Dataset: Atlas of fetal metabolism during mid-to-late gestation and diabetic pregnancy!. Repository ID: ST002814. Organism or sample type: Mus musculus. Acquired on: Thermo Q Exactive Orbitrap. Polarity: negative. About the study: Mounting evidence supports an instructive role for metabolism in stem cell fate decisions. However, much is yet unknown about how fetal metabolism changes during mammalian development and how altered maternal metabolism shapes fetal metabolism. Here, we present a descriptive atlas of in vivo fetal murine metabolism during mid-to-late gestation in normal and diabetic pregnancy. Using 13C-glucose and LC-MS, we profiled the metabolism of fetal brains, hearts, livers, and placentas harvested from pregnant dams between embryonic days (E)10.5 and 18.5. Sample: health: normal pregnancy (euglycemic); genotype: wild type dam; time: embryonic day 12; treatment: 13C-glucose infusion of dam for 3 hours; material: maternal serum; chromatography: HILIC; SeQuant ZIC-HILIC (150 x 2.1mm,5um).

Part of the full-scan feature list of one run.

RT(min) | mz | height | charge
4.18 | 503.2256 | 2.4e4 | -
4.18 | 466.1029 | 2.2e4 | -
4.18 | 246.9604 | 2.0e4 | -
4.23 | 103.0656 | 2.0e5 | -
4.23 | 89.0116 | 1.7e5 | -
4.23 | 89.0284 | 1.2e5 | -
4.23 | 92.0428 | 1.1e5 | -
4.23 | 317.0157 | 6.8e4 | -
4.23 | 103.0436 | 5.5e4 | -
4.23 | 174.0391 | 4.7e4 | -
4.23 | 199.0370 | 4.2e4 | -
4.23 | 377.1405 | 4.2e4 | -
4.23 | 314.1209 | 3.9e4 | -
4.23 | 296.0986 | 3.0e4 | -
4.23 | 265.0430 | 3.0e4 | -
4.23 | 410.1549 | 3.0e4 | -
4.23 | 404.1291 | 2.8e4 | -
4.23 | 162.0756 | 2.7e4 | -
4.23 | 188.9849 | 2.7e4 | -
4.23 | 248.1491 | 2.6e4 | -
4.23 | 338.0777 | 2.6e4 | -
4.23 | 267.0587 | 2.2e4 | -
4.23 | 194.9385 | 2.1e4 | -
4.28 | 245.0766 | 3.1e5 | 1
4.28 | 190.0503 | 2.7e5 | 1
4.28 | 239.0387 | 2.2e5 | -
4.28 | 186.0440 | 2.0e5 | 1
4.28 | 233.0825 | 1.8e5 | 1
4.28 | 288.9847 | 1.7e5 | -
4.28 | 103.0424 | 1.4e5 | -
4.28 | 90.0355 | 8.8e4 | -
4.28 | 238.0425 | 6.2e4 | -
4.28 | 337.0744 | 4.8e4 | -
4.28 | 135.0819 | 3.2e4 | -
4.28 | 339.0807 | 3.2e4 | -
4.28 | 115.0190 | 3.1e4 | -
4.28 | 236.0925 | 3.1e4 | -
4.28 | 177.0210 | 2.9e4 | -
4.28 | 272.0176 | 2.8e4 | -
4.28 | 110.0231 | 2.7e4 | -
4.28 | 165.9962 | 2.3e4 | -
4.28 | 166.9558 | 2.2e4 | -
4.28 | 238.0912 | 2.1e4 | -
4.28 | 94.9544 | 2.1e4 | -
4.28 | 175.0232 | 2.1e4 | -
4.28 | 195.0317 | 2.0e4 | -
4.28 | 288.0567 | 2.0e4 | -
4.28 | 305.0863 | 1.9e4 | -
4.33 | 221.0108 | 1.1e5 | -
4.33 | 92.0415 | 1.0e5 | -
4.33 | 71.0123 | 1.0e5 | -
4.33 | 89.0170 | 9.7e4 | -
4.33 | 189.0560 | 8.5e4 | -
4.33 | 270.9744 | 8.5e4 | -
4.33 | 172.0599 | 7.9e4 | -
4.33 | 263.0220 | 6.3e4 | -
4.33 | 279.0378 | 4.8e4 | -
4.33 | 224.0209 | 4.5e4 | -
4.33 | 94.0370 | 4.4e4 | -
4.33 | 232.0861 | 4.2e4 | -
4.33 | 236.0843 | 4.1e4 | -
4.33 | 173.9560 | 3.6e4 | -
4.33 | 164.0336 | 3.2e4 | -
4.33 | 206.0113 | 3.1e4 | -
4.33 | 220.1456 | 2.8e4 | -
4.33 | 92.0450 | 2.6e4 | -
4.33 | 164.9535 | 2.2e4 | -
4.33 | 72.9916 | 1.9e4 | -
4.33 | 260.1282 | 1.8e4 | -
4.33 | 137.9849 | 1.8e4 | -
4.38 | 89.0201 | 2.9e5 | 1
4.38 | 358.1493 | 1.0e5 | -
4.38 | 157.0115 | 6.4e4 | -
4.38 | 110.0343 | 5.8e4 | -
4.38 | 287.9885 | 4.4e4 | -
4.38 | 158.0443 | 3.7e4 | -
4.38 | 346.1177 | 3.6e4 | -
4.38 | 413.1660 | 3.1e4 | -
4.38 | 223.0380 | 3.1e4 | -
4.38 | 291.9949 | 3.1e4 | -
4.38 | 297.1330 | 2.4e4 | -
4.38 | 174.9531 | 2.3e4 | -
4.38 | 150.0214 | 2.3e4 | -
4.38 | 172.0235 | 2.3e4 | -
4.44 | 172.9564 | 3.1e5 | -
4.44 | 89.0006 | 2.5e5 | -
4.44 | 170.9953 | 2.3e5 | -
4.44 | 178.0164 | 1.5e5 | -
4.44 | 387.0753 | 1.1e5 | 1
4.44 | 336.0710 | 1.0e5 | -
4.44 | 235.0810 | 1.0e5 | -
4.44 | 230.1133 | 6.8e4 | -
4.44 | 337.1297 | 6.7e4 | -
4.44 | 142.0856 | 6.2e4 | -
4.44 | 193.0986 | 5.4e4 | -
4.44 | 154.9456 | 5.0e4 | -
4.44 | 347.1096 | 4.6e4 | -
4.44 | 192.0319 | 4.5e4 | -
4.44 | 130.0896 | 4.1e4 | -
4.44 | 381.2014 | 4.1e4 | -
4.44 | 339.0487 | 3.8e4 | -
4.44 | 374.1552 | 3.4e4 | -
4.44 | 99.0071 | 2.7e4 | -
4.44 | 144.0438 | 2.5e4 | -
4.44 | 265.1467 | 2.0e4 | -
4.44 | 240.1422 | 2.0e4 | -
4.49 | 324.1648 | 2.8e5 | 1
4.49 | 226.0819 | 1.7e5 | 1
4.49 | 253.0374 | 1.3e5 | -
4.49 | 291.0881 | 1.2e5 | -
4.49 | 229.0470 | 1.2e5 | -
4.49 | 270.1007 | 1.1e5 | -
4.49 | 387.1492 | 8.8e4 | -
4.49 | 118.0493 | 6.2e4 | -
4.49 | 78.9938 | 6.1e4 | -
4.49 | 215.0525 | 6.0e4 | -
4.49 | 304.0512 | 5.7e4 | -
4.49 | 236.0763 | 5.0e4 | -
4.49 | 343.0616 | 4.8e4 | -
4.49 | 231.0443 | 4.7e4 | -
4.49 | 271.0480 | 4.6e4 | -
4.49 | 431.2013 | 3.9e4 | -
4.49 | 205.0894 | 3.6e4 | -
4.49 | 162.0214 | 3.4e4 | -
4.49 | 142.9944 | 3.3e4 | -
4.49 | 235.0380 | 3.3e4 | -
4.49 | 220.0812 | 3.2e4 | -
4.49 | 310.1283 | 3.0e4 | -
4.49 | 187.0233 | 3.0e4 | -
4.49 | 89.0411 | 2.7e4 | -
4.49 | 243.1224 | 2.6e4 | -
4.49 | 92.0101 | 2.4e4 | -
4.49 | 386.1803 | 2.4e4 | -
4.49 | 132.8661 | 2.2e4 | -
4.49 | 283.1015 | 2.1e4 | -
4.49 | 188.0550 | 2.1e4 | -
4.49 | 305.1355 | 2.1e4 | -
4.49 | 379.0546 | 1.9e4 | -
4.49 | 229.0704 | 1.9e4 | -
4.49 | 199.0906 | 1.9e4 | -
4.49 | 125.0227 | 1.8e4 | -
4.49 | 216.0863 | 1.8e4 | -
4.54 | 89.0457 | 2.6e5 | -
4.54 | 202.1070 | 2.5e5 | -
4.54 | 161.0439 | 2.1e5 | -
4.54 | 101.0228 | 1.5e5 | -
4.54 | 207.0760 | 1.4e5 | -
4.54 | 348.0896 | 1.0e5 | -
4.54 | 363.1758 | 8.7e4 | -
4.54 | 219.0760 | 8.3e4 | -
4.54 | 253.0917 | 6.8e4 | -
4.54 | 151.0054 | 6.8e4 | -
4.54 | 113.0227 | 6.8e4 | -
4.54 | 193.0405 | 6.8e4 | -
4.54 | 144.9738 | 6.7e4 | -
4.54 | 74.0232 | 6.3e4 | -
4.54 | 166.0600 | 6.0e4 | -
4.54 | 193.0609 | 5.8e4 | -
4.54 | 159.0282 | 5.5e4 | -
4.54 | 174.0757 | 5.4e4 | -
4.54 | 375.0210 | 4.8e4 | -
4.54 | 193.0777 | 4.6e4 | -
4.54 | 201.1117 | 4.4e4 | -
4.54 | 208.0713 | 3.8e4 | -
4.54 | 217.0508 | 3.5e4 | -
4.54 | 122.0707 | 3.5e4 | -
4.54 | 286.0896 | 3.2e4 | -
4.54 | 315.0545 | 3.1e4 | -
4.54 | 291.0393 | 3.1e4 | -
4.54 | 193.0631 | 2.9e4 | -
4.54 | 297.0442 | 2.8e4 | -
4.54 | 131.0826 | 2.4e4 | -
4.54 | 185.0439 | 2.2e4 | -
4.54 | 210.0791 | 2.0e4 | -
4.54 | 267.0499 | 1.7e4 | -
4.59 | 158.1169 | 2.2e5 | 1
4.59 | 89.0262 | 1.7e5 | -
4.59 | 322.1128 | 1.3e5 | -
4.59 | 149.0438 | 1.0e5 | -
4.59 | 89.0289 | 9.0e4 | -
4.59 | 337.1390 | 8.0e4 | 1
4.59 | 301.9991 | 7.2e4 | -
4.59 | 130.1013 | 6.9e4 | -
4.59 | 130.0908 | 4.6e4 | -
4.59 | 154.0604 | 3.9e4 | -
4.59 | 131.0437 | 3.3e4 | -
4.59 | 92.0366 | 3.2e4 | -
4.59 | 193.0001 | 2.9e4 | -
4.59 | 282.0970 | 2.7e4 | -
4.59 | 130.0949 | 2.6e4 | -
4.59 | 467.2221 | 2.4e4 | -
4.59 | 94.9821 | 1.8e4 | -
4.59 | 113.0340 | 1.8e4 | -
4.59 | 343.1589 | 1.8e4 | -
4.64 | 160.0962 | 2.6e5 | 1
4.64 | 264.1077 | 2.1e5 | 1
4.64 | 130.1029 | 6.1e4 | -
4.64 | 200.1025 | 4.4e4 | -
4.64 | 220.1177 | 4.4e4 | -
4.64 | 237.0967 | 3.2e4 | -
4.64 | 150.0156 | 2.3e4 | -
4.64 | 168.0569 | 1.6e4 | -
4.70 | 306.0565 | 2.1e5 | -
4.70 | 256.0662 | 1.6e5 | -
4.70 | 308.0720 | 8.4e4 | -
4.70 | 302.0343 | 4.2e4 | -
4.70 | 355.1341 | 3.3e4 | -
4.70 | 213.0115 | 3.0e4 | -
4.75 | 183.0303 | 6.1e4 | -
4.75 | 334.0432 | 5.6e4 | -
4.75 | 200.0509 | 5.5e4 | -
4.75 | 217.0814 | 5.5e4 | -
4.75 | 444.1966 | 4.6e4 | -
4.75 | 101.9792 | 4.1e4 | -
4.75 | 130.1262 | 4.0e4 | -
4.75 | 259.0671 | 3.0e4 | -
4.75 | 293.1091 | 2.7e4 | -
4.75 | 265.1030 | 2.4e4 | -
4.75 | 218.0848 | 2.2e4 | -
4.75 | 298.0765 | 2.0e4 | -
4.75 | 230.9851 | 1.9e4 | -
4.75 | 220.0915 | 1.8e4 | -
4.80 | 316.1151 | 1.9e5 | -
4.80 | 273.0750 | 1.7e5 | -
4.80 | 300.1187 | 8.4e4 | -
4.80 | 313.1053 | 8.1e4 | 1
4.80 | 124.9823 | 6.2e4 | -
4.80 | 328.0982 | 5.6e4 | -
4.80 | 123.9871 | 5.4e4 | -
4.80 | 376.1003 | 4.9e4 | -
4.80 | 251.0308 | 3.2e4 | -
4.80 | 239.9860 | 2.9e4 | -
4.80 | 162.9384 | 2.0e4 | -
4.80 | 161.0916 | 2.0e4 | -
4.86 | 156.0115 | 1.2e5 | -
4.86 | 182.9876 | 1.0e5 | -
4.86 | 379.1106 | 1.0e5 | -
4.86 | 182.8971 | 9.2e4 | -
4.86 | 470.1865 | 3.9e4 | -
4.86 | 157.0149 | 3.8e4 | -
4.86 | 179.0656 | 3.5e4 | -
4.86 | 184.8929 | 3.0e4 | -
4.86 | 339.9256 | 2.7e4 | -
4.86 | 241.1068 | 2.2e4 | -
4.86 | 94.9544 | 2.0e4 | -
4.86 | 533.1822 | 2.0e4 | -
4.86 | 165.9963 | 1.9e4 | -
4.86 | 150.9195 | 1.8e4 | -
4.86 | 236.0510 | 1.6e4 | -
4.86 | 189.0945 | 1.5e4 | -
4.91 | 250.0668 | 2.1e5 | 1
4.91 | 289.0543 | 5.0e4 | -
4.91 | 112.0217 | 4.5e4 | -
4.91 | 478.1584 | 3.7e4 | -
4.91 | 233.0200 | 3.0e4 | -
4.91 | 190.0810 | 2.8e4 | -
4.91 | 100.0388 | 2.7e4 | -
4.91 | 94.9911 | 2.6e4 | -
4.91 | 447.1460 | 2.4e4 | -
4.91 | 153.0290 | 1.9e4 | -
4.91 | 127.0496 | 1.8e4 | -
4.91 | 189.0866 | 1.7e4 | -
4.91 | 114.9564 | 1.6e4 | -
4.91 | 395.0722 | 1.5e4 | -
4.91 | 213.1845 | 1.4e4 | -
4.91 | 110.0595 | 1.2e4 | -
4.96 | 144.0285 | 2.8e5 | 1
4.96 | 300.0922 | 1.6e5 | 1
4.96 | 126.0180 | 1.2e5 | -
4.96 | 347.1383 | 1.1e5 | -
4.96 | 281.1333 | 6.2e4 | 1
4.96 | 384.1507 | 5.5e4 | -
4.96 | 190.0530 | 5.0e4 | -
4.96 | 352.0493 | 4.8e4 | -
4.96 | 344.1283 | 4.7e4 | -
4.96 | 236.9519 | 4.4e4 | -
4.96 | 218.0445 | 3.6e4 | -
4.96 | 237.9491 | 3.3e4 | -
4.96 | 306.1123 | 3.3e4 | -
4.96 | 268.0693 | 3.2e4 | -
4.96 | 351.0539 | 3.0e4 | -
4.96 | 188.0348 | 2.4e4 | -
4.96 | 131.0082 | 2.2e4 | -
4.96 | 322.0074 | 2.2e4 | -
4.96 | 242.0504 | 2.1e4 | -
4.96 | 176.0550 | 1.9e4 | -
4.96 | 283.1398 | 1.9e4 | -
4.96 | 406.1318 | 1.6e4 | -
4.96 | 192.0593 | 1.6e4 | -
5.01 | 330.0676 | 2.7e5 | 1
5.01 | 284.1434 | 1.5e5 | -
5.01 | 288.0590 | 1.1e5 | -
5.01 | 317.0991 | 9.8e4 | -
5.01 | 406.1963 | 5.3e4 | -
5.01 | 266.0619 | 4.4e4 | -
5.01 | 313.9295 | 4.2e4 | -
5.01 | 269.0405 | 3.8e4 | -
5.01 | 209.0400 | 3.2e4 | -
5.01 | 535.1514 | 2.7e4 | -
5.01 | 148.0226 | 2.2e4 | -
5.01 | 94.9758 | 1.5e4 | -
5.01 | 122.0312 | 1.4e4 | -
5.07 | 225.0632 | 2.6e5 | 1
5.07 | 414.1686 | 1.8e5 | 1
5.07 | 320.1600 | 1.4e5 | 1
5.07 | 429.1523 | 1.1e5 | -
5.07 | 407.1706 | 1.1e5 | -
5.07 | 428.1288 | 7.8e4 | 1
5.07 | 203.0506 | 7.3e4 | -
5.07 | 283.0771 | 6.1e4 | -
5.07 | 203.0909 | 5.1e4 | -
5.07 | 203.1571 | 4.9e4 | -
5.07 | 471.1612 | 4.6e4 | -
5.07 | 216.0976 | 4.4e4 | -
5.07 | 140.9846 | 4.3e4 | -
5.07 | 493.1426 | 4.3e4 | -
5.07 | 203.0892 | 4.3e4 | -
5.07 | 203.0659 | 4.2e4 | -
5.07 | 265.0559 | 3.5e4 | -
5.07 | 279.0934 | 2.6e4 | -
5.07 | 230.1021 | 2.3e4 | -
5.12 | 298.9550 | 1.6e5 | -
5.12 | 284.0141 | 1.4e5 | -
5.12 | 308.1338 | 1.2e5 | 1
5.12 | 254.0143 | 9.1e4 | -
5.12 | 436.0932 | 6.0e4 | -
5.12 | 116.0489 | 5.9e4 | -
5.12 | 145.0602 | 4.7e4 | -
5.12 | 221.0651 | 4.7e4 | -
5.12 | 204.0786 | 4.1e4 | -
5.12 | 241.0372 | 3.9e4 | -
5.12 | 124.9738 | 3.6e4 | -
5.12 | 142.0645 | 3.5e4 | -
5.12 | 314.1538 | 2.8e4 | -
5.12 | 134.0265 | 2.8e4 | -
5.12 | 236.0036 | 2.6e4 | -
5.12 | 185.0203 | 2.2e4 | -
5.17 | 365.1337 | 3.1e5 | 1
5.17 | 467.1161 | 3.0e5 | 1
5.17 | 478.1676 | 2.6e5 | 1
5.17 | 425.1079 | 1.7e5 | -
5.17 | 510.1382 | 1.3e5 | -
5.17 | 404.1213 | 8.3e4 | -
5.17 | 387.1159 | 8.2e4 | -
5.17 | 371.1540 | 8.0e4 | -
5.17 | 437.1409 | 7.1e4 | -
5.17 | 203.0711 | 5.6e4 | -
5.17 | 484.1874 | 5.4e4 | -
5.17 | 508.1772 | 5.2e4 | -
5.17 | 132.1013 | 4.7e4 | -
5.17 | 516.1588 | 4.7e4 | -
5.17 | 491.1319 | 4.5e4 | -
5.17 | 368.1440 | 3.9e4 | -
5.17 | 403.1105 | 3.9e4 | -
5.17 | 489.0981 | 3.6e4 | -
5.17 | 571.1976 | 3.5e4 | -
5.17 | 154.0493 | 3.0e4 | -
5.17 | 173.0075 | 1.9e4 | -
5.22 | 199.1129 | 2.1e5 | -
5.22 | 102.0180 | 1.9e5 | -
5.22 | 80.9727 | 1.7e5 | -
5.22 | 389.0839 | 1.5e5 | -
5.22 | 565.1775 | 1.3e5 | 1
5.22 | 344.0734 | 1.3e5 | -
5.22 | 136.0387 | 1.2e5 | -
5.22 | 182.9908 | 1.1e5 | -
5.22 | 347.0165 | 1.0e5 | -
5.22 | 259.1289 | 7.8e4 | -
5.22 | 182.8989 | 6.9e4 | -
5.22 | 130.0493 | 6.2e4 | -
5.22 | 137.0340 | 4.8e4 | -
5.22 | 182.9323 | 4.4e4 | -
5.22 | 336.0775 | 3.8e4 | -
5.22 | 215.8362 | 3.5e4 | -
5.22 | 346.0897 | 3.4e4 | -
5.22 | 94.9890 | 3.0e4 | -
5.22 | 121.0490 | 2.8e4 | -
5.22 | 346.0798 | 2.6e4 | -
5.22 | 137.0228 | 2.0e4 | -
5.27 | 199.0574 | 1.7e5 | -
5.27 | 199.0170 | 1.7e5 | -
5.27 | 326.9487 | 5.7e4 | -
5.27 | 203.1144 | 5.2e4 | -
5.27 | 184.9887 | 3.6e4 | -
5.27 | 182.9455 | 3.6e4 | -
5.27 | 184.9512 | 3.3e4 | -
5.27 | 182.9795 | 3.3e4 | -
5.27 | 536.1249 | 2.9e4 | -
5.27 | 236.1725 | 2.3e4 | -
5.27 | 224.0815 | 2.3e4 | -
5.27 | 400.1740 | 2.0e4 | -
5.27 | 237.1330 | 1.8e4 | -
5.32 | 199.0542 | 1.6e5 | -
5.32 | 399.0589 | 1.1e5 | -
5.32 | 403.0119 | 1.0e5 | -
5.32 | 547.0606 | 9.2e4 | -
5.32 | 399.2884 | 9.0e4 | -
5.32 | 399.0462 | 6.2e4 | -
5.32 | 399.1309 | 5.6e4 | -
5.32 | 124.9751 | 4.7e4 | -
